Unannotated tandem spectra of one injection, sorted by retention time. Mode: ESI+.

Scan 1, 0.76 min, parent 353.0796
strong (>30%): 353.082
medium (5-30%): 95.090 130.969 224.885 236.869 244.971 262.019 265.016 266.887 267.173 270.873 274.860 281.814 316.357 317.383 332.888 350.867 351.213

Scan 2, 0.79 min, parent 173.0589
strong (>30%): 101.102 173.061
medium (5-30%): 84.086 95.117 99.038 100.083 112.044 113.061 113.107 116.076 128.110 130.969 137.060 138.109 139.080 155.072 155.104 155.979

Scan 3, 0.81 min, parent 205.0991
strong (>30%): 188.072
medium (5-30%): 146.062 159.093 189.075 205.099
weak (<5%): 118.066 143.070 144.081 147.063

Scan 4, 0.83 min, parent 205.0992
strong (>30%): 188.072
medium (5-30%): 144.082 146.061 189.076 205.100
weak (<5%): 118.067 130.065 132.081 147.064 170.061

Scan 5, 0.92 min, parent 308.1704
strong (>30%): 100.113 130.123 146.120 176.131 244.156 272.152 290.161
medium (5-30%): 99.079 143.106 147.122 161.066 173.057 224.132 226.144 262.158 291.165 292.107 306.189

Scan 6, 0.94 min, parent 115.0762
strong (>30%): 97.067 115.078
medium (5-30%): 85.031 97.087

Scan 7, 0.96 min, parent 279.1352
strong (>30%): 116.072 136.077 146.119 279.135
medium (5-30%): 100.114 114.059 118.088 119.050 131.057 192.098 197.091 214.146 232.155 233.132 233.160 235.082 260.148 261.152

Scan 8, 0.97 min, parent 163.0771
strong (>30%): 97.030 99.083 105.035 131.053 149.047 163.077
medium (5-30%): 89.971 101.062 124.049 125.987 127.107 129.058 143.997 145.091 146.062 146.089 147.037 147.066

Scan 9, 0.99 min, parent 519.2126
strong (>30%): 188.073 205.098
medium (5-30%): 130.126 147.067 163.074 173.098 173.994 176.127 185.168 189.077 197.116 199.069 207.118 285.063 285.191 291.089 325.185 337.105

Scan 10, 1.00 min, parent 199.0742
strong (>30%): 112.088 139.077 155.071 163.079 171.083 181.089 199.071
medium (5-30%): 91.057 109.102 111.118 126.105 155.022 157.088 162.081 164.070 175.821 179.044 180.115

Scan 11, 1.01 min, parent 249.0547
strong (>30%): 114.093 136.073
medium (5-30%): 90.052 97.067 116.076 133.017 149.105 160.989 169.037 173.132 174.060 184.133 185.043 195.103 231.085 233.133 242.139 249.055

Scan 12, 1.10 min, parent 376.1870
strong (>30%): 136.077 138.053 161.133 165.065 176.128 183.101 188.073 199.060 205.098 213.124 218.129 237.063 240.095 261.123 275.100 314.168 374.223 376.186

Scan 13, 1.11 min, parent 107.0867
strong (>30%): 91.055 107.087
medium (5-30%): 105.067
weak (<5%): 79.054

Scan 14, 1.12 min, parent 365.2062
strong (>30%): 188.072 205.099
medium (5-30%): 130.063 144.080 146.061 147.067 159.092 167.070 183.100 184.074 189.078 205.130 206.100 229.097 230.104 276.126 349.139
weak (<5%): 132.091

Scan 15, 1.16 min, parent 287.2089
strong (>30%): 114.096 259.195 287.210
medium (5-30%): 106.066 112.093 112.118 128.074 137.099 143.106 199.043 205.076 206.073 215.026 228.164 229.165 257.179 261.070 278.079

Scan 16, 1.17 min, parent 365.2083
strong (>30%): 188.073 205.099
medium (5-30%): 144.109 170.060 180.093 206.101 276.130 349.142 350.150 363.167
weak (<5%): 144.081 157.083 159.093 189.074 245.073 247.107 303.133 346.180

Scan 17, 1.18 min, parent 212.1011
strong (>30%): 105.034 149.061
medium (5-30%): 105.051 125.060 150.065 195.103 195.126
weak (<5%): 86.099 94.069 100.077 136.105 145.072 151.041 151.066 167.068 185.138 194.133 196.073

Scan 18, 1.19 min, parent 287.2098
strong (>30%): 182.154 287.211
medium (5-30%): 116.073 131.130 144.104 149.059 155.089 156.138 171.091 176.130 193.137 211.150 216.048 226.195 228.162 229.114 253.070 285.161

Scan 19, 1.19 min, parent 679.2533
strong (>30%): 337.106 365.137
medium (5-30%): 156.061 165.060 203.097 218.122 249.051 260.207 272.095 286.192 294.109 338.120 345.119 350.971 366.140 367.141 389.004 399.173

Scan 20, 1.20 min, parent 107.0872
strong (>30%): 91.057 107.088
medium (5-30%): 105.271
weak (<5%): 79.371

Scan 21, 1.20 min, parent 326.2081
strong (>30%): 89.108 114.092 163.078 211.147 213.124 310.126 326.207
medium (5-30%): 99.049 115.095 149.059 166.086 183.147 188.077 195.106 209.150 228.101 246.061 247.076

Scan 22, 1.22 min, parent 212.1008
strong (>30%): 149.061
medium (5-30%): 105.035 150.067
weak (<5%): 89.063 104.978 109.041 114.097 125.063 147.078 148.114 149.086 151.072 153.077 165.134 167.117 169.092 193.106 204.115

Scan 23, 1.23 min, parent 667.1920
strong (>30%): 353.078
medium (5-30%): 241.174 299.148 317.322 325.103 328.211 336.214 337.105 349.089 351.146 354.083 355.081 366.147 460.197 468.189 509.050 512.064 596.156

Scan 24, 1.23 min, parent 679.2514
strong (>30%): 337.104 365.137 366.140
medium (5-30%): 150.095 165.081 175.037 239.123 269.099 285.130 301.111 321.073 327.081 335.189 338.215 340.170 369.112 374.128 503.847

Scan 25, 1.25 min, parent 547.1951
strong (>30%): 337.106
medium (5-30%): 108.043 188.072 199.060 205.094 217.092 227.135 231.037 233.077 235.094 243.108 284.872 291.235 303.118 338.107 339.111 391.120 506.263

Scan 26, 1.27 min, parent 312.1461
strong (>30%): 105.035 149.061 294.135
medium (5-30%): 114.091 116.095 136.079 146.050 153.042 163.056 165.058 166.083 170.016 194.082 195.109 229.068 238.106 269.165 277.125

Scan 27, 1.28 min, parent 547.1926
strong (>30%): 337.107
medium (5-30%): 149.061 185.049 185.084 188.072 202.143 204.155 205.096 212.150 233.083 247.060 338.106 339.116 365.128 387.150 389.101 407.060 470.178

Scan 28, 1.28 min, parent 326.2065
strong (>30%): 114.094 183.153 211.145 213.124 326.208
medium (5-30%): 107.109 112.093 116.097 116.114 134.086 137.847 183.115 197.094 234.172 237.104 265.288 284.181 293.182

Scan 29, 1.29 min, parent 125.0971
strong (>30%): 125.098
medium (5-30%): 83.049 83.088 84.961 98.065 107.086 108.051 112.955 113.037 115.050

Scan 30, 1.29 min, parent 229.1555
strong (>30%): 116.072 149.061 211.097 229.156
medium (5-30%): 82.912 86.095 99.059 105.034 113.101 114.093 116.100 127.085 143.111 148.991 166.030 167.070 211.125 212.139

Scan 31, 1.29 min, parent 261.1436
strong (>30%): 88.036 125.101 132.104 143.106 144.109 149.107 158.990 165.097 166.122 167.110 172.101 180.123 188.073 196.132 206.154 208.154 235.092 242.174

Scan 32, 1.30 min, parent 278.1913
strong (>30%): 260.150 278.194
medium (5-30%): 91.072 95.051 105.038 107.086 117.070 130.094 149.062 162.038 165.022 179.108 184.071 201.085 221.073 226.092 259.172 262.125

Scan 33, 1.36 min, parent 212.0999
strong (>30%): 149.061
medium (5-30%): 105.034 135.082 150.063 166.087
weak (<5%): 99.047 99.095 107.088 114.100 123.081 125.074 125.982 139.078 170.078 181.066 195.157 197.124 202.092

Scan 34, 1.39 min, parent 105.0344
strong (>30%): 96.057 103.064 105.036
medium (5-30%): 89.926

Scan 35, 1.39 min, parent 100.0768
strong (>30%): 100.077
medium (5-30%): 79.905

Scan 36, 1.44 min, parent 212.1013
strong (>30%): 105.035 149.061
medium (5-30%): 106.035 150.064 178.095 193.104
weak (<5%): 114.054 124.989 135.069 137.101 145.110 153.090 158.044 164.083 166.145 167.110 195.149 196.137

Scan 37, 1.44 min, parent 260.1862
strong (>30%): 98.059 109.035 111.082 114.094 121.065 126.101 138.096 143.105 150.102 162.050 180.080 187.107 190.123 207.140 225.151 242.179 254.831 260.188

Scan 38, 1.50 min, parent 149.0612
strong (>30%): 105.035 149.061
weak (<5%): 83.050 84.049 85.027 88.043 95.087 100.081 106.039 113.063 114.067 118.082 120.971 124.990 130.055 130.098 135.104

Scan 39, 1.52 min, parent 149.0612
strong (>30%): 149.061
medium (5-30%): 105.035 132.003
weak (<5%): 96.106 101.063 105.086 111.082 122.020 123.030 123.147 128.043 130.047 130.121 138.850

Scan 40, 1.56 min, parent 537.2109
strong (>30%): 337.106
medium (5-30%): 223.093 225.110 296.120 338.107 339.114 365.133 366.141 380.228
weak (<5%): 149.062 165.091 195.070 234.138 295.139 336.207 384.094 387.096 475.239

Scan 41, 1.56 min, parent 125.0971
strong (>30%): 84.959 85.031 95.107 97.065 101.030 106.045 106.072 107.089 108.047

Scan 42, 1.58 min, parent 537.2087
strong (>30%): 337.106
medium (5-30%): 225.110 338.109 339.107 365.141 366.139 519.195
weak (<5%): 160.087 185.124 192.157 223.092 231.085 232.080 297.051 348.120 371.188 376.377 535.261

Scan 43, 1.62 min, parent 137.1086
strong (>30%): 137.109
medium (5-30%): 84.963 91.057 95.054 98.102 107.053 109.068 114.973 119.941

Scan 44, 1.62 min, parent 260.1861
strong (>30%): 95.084 121.053 136.077 137.111 142.125 147.121 153.095 181.047 184.114 209.122 215.064 224.134 227.126 243.128 243.169 244.051 244.094 260.187

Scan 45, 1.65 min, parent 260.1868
strong (>30%): 112.086 135.116 142.087 143.106 149.098 176.093 177.086 181.052 187.074 192.077 193.051 197.054 205.096 224.161 225.154 243.177 244.135 260.188

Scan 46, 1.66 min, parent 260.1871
strong (>30%): 125.099 136.077 155.109 158.044 159.088 164.112 167.105 207.135 225.147 241.140 242.180 260.188
medium (5-30%): 91.057 96.085 143.112 145.065 186.075 238.131

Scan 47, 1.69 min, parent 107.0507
strong (>30%): 107.051
medium (5-30%): 89.074 89.939 91.055 94.132

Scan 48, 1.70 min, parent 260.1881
strong (>30%): 102.091 153.094 226.152 242.175 260.188
medium (5-30%): 107.088 129.040 139.043 143.111 183.142 188.092 196.146 202.146 207.137 209.118 209.984 224.134 231.152

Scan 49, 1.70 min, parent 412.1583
strong (>30%): 95.087 127.875 149.076 151.063 163.082 212.171 213.116 217.072 263.142 280.144 282.094 296.110 322.128 394.157 394.243 395.157 396.138 402.241

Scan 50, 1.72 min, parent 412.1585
strong (>30%): 136.073 170.052 172.106 175.060 180.112 183.107 186.148 213.113 221.129 237.071 258.117 262.166 282.094 370.194 393.084 394.151 410.225 412.155

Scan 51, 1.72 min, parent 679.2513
strong (>30%): 337.106 338.114 365.137
medium (5-30%): 163.077 167.074 205.090 236.884 239.086 275.255 317.173 318.204 337.179 363.724 366.138 393.088 395.136 416.165 457.217

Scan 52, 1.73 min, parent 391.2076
strong (>30%): 159.110 174.149 182.124 188.125 191.070 197.049 229.758 230.139 233.082 239.064 266.098 309.183 354.196 355.190 373.208 374.224 389.251 391.211

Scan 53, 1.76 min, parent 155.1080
strong (>30%): 87.927 97.065 137.095 155.110
medium (5-30%): 88.024 94.028 95.089 99.046 109.060 109.107 112.076 112.112 121.032 127.076 130.058 137.057 138.091 139.080

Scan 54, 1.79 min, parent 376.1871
strong (>30%): 115.043 116.071 136.077 149.059 156.066 164.071 167.105 176.064 188.127 191.070 201.116 212.110 213.125 217.057 243.126 261.128 342.202 376.188

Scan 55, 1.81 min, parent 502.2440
strong (>30%): 188.129
medium (5-30%): 115.113 142.125 189.132
weak (<5%): 99.081 126.054 129.107 131.066 137.064 138.061 167.110 186.164 187.839 203.051 262.137 299.083 336.127 428.210

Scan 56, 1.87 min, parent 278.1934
strong (>30%): 105.037 143.118 149.127 150.080 176.151 177.090 186.129 202.084 203.083 207.138 219.114 224.012 233.129 245.098 264.075 268.152 278.192
medium (5-30%): 171.076

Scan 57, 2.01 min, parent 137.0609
strong (>30%): 137.062
medium (5-30%): 75.930 109.028 122.035 123.008 130.857
weak (<5%): 94.045 97.992 110.990 120.045 120.087 127.049 130.101

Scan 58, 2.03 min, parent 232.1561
strong (>30%): 118.051 232.157
medium (5-30%): 88.043 116.074 117.959 119.052 129.058 143.101 155.072 156.101 163.079 171.148 179.108 181.092 186.151 197.116 213.088 215.098

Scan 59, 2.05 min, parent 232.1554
strong (>30%): 118.051 232.156
medium (5-30%): 119.053 153.091 167.115 186.152 188.126 205.099 213.108
weak (<5%): 89.999 100.037 159.103 169.125 172.140 175.084 187.044 198.164 211.057

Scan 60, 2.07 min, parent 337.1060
strong (>30%): 337.105
medium (5-30%): 135.086 137.058 175.092 191.065 206.096 228.094 239.119 244.085 265.122 265.145 268.066 301.190 318.205 319.172
weak (<5%): 119.093 175.068 250.134

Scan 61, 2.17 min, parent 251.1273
strong (>30%): 251.127
medium (5-30%): 105.039 112.088 196.132 215.097 215.128 234.099 242.163
weak (<5%): 99.045 111.078 118.095 132.084 138.001 162.066 173.061 197.112 214.077 234.178

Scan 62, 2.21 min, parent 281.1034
strong (>30%): 127.040 140.062 185.078 198.035 219.067 219.140 223.053 232.061 234.135 259.065 262.147 263.093 268.072 281.100
medium (5-30%): 129.103 154.064 187.075 236.089

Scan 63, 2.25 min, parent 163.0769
strong (>30%): 105.034 163.077
medium (5-30%): 101.114 117.067 123.085 125.985 126.054 128.077 139.059 144.121 145.089 146.089 151.056 152.067
weak (<5%): 106.080

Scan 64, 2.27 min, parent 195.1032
strong (>30%): 107.050 159.116 195.103
medium (5-30%): 95.051 117.074 123.070 125.059 137.096 148.096 149.096 152.076 163.073 164.100 168.108 177.090 177.809 179.070 185.116

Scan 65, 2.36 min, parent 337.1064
strong (>30%): 337.106
medium (5-30%): 101.062 117.074 121.065 192.066 207.036 231.149 232.138 235.140 258.128 271.154 273.119 291.142 303.229 317.116 320.123 320.173 335.125

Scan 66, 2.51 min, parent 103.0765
strong (>30%): 103.077
medium (5-30%): 75.044 79.020 84.964 88.022
weak (<5%): 75.048 75.054 85.067

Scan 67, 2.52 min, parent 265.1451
strong (>30%): 265.145
medium (5-30%): 99.045 111.046 112.088 113.033 115.040 121.102 167.105 173.136 175.074 193.085 203.068 207.099 227.153 231.143 247.136 249.112 249.154

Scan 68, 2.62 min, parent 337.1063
strong (>30%): 337.106
medium (5-30%): 125.098 179.067 277.197 280.157 282.117 335.168
weak (<5%): 102.882 109.104 161.120 175.079 196.043 207.136 278.179 292.189 315.187 320.217 335.197

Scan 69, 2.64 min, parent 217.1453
strong (>30%): 217.146
medium (5-30%): 76.026 81.069 97.102 107.089 125.098 141.068 143.105 153.093 155.071 155.109 156.084 165.152 181.092 181.122 183.104 195.050 205.090

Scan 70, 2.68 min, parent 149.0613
strong (>30%): 149.061
medium (5-30%): 105.035
weak (<5%): 90.033 95.084 97.118 103.044 106.046 107.057 107.089 122.018 125.011 130.010 131.053 132.003 132.070 143.003

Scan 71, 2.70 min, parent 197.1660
strong (>30%): 179.156 197.166
medium (5-30%): 95.058 122.046 123.112 139.005 145.942 151.114 155.069 161.105 169.060 169.135 177.067 178.125 179.107 180.159 181.087 181.124

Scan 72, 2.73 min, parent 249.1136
strong (>30%): 249.114
medium (5-30%): 117.069 133.067 159.082 161.097 167.103 174.070 175.080 185.059 187.077 189.085 204.077 216.079 231.104
weak (<5%): 121.101 177.092 185.124 205.086

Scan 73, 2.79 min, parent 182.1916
strong (>30%): 182.192
medium (5-30%): 93.070 123.047 125.062 165.094
weak (<5%): 101.021 107.088 110.902 119.037 123.090 136.077 137.098 139.059 142.027 147.124 155.070 163.073 163.109

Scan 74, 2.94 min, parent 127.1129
strong (>30%): 109.103 127.114
medium (5-30%): 84.961 99.082 109.047 109.066 110.111

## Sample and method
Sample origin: Homo sapiens
MS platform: maXis
Preparation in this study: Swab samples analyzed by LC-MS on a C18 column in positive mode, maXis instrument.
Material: swab, mouth
Method: C18 column, positive mode, maXis
Study: Surferbiome London
Repository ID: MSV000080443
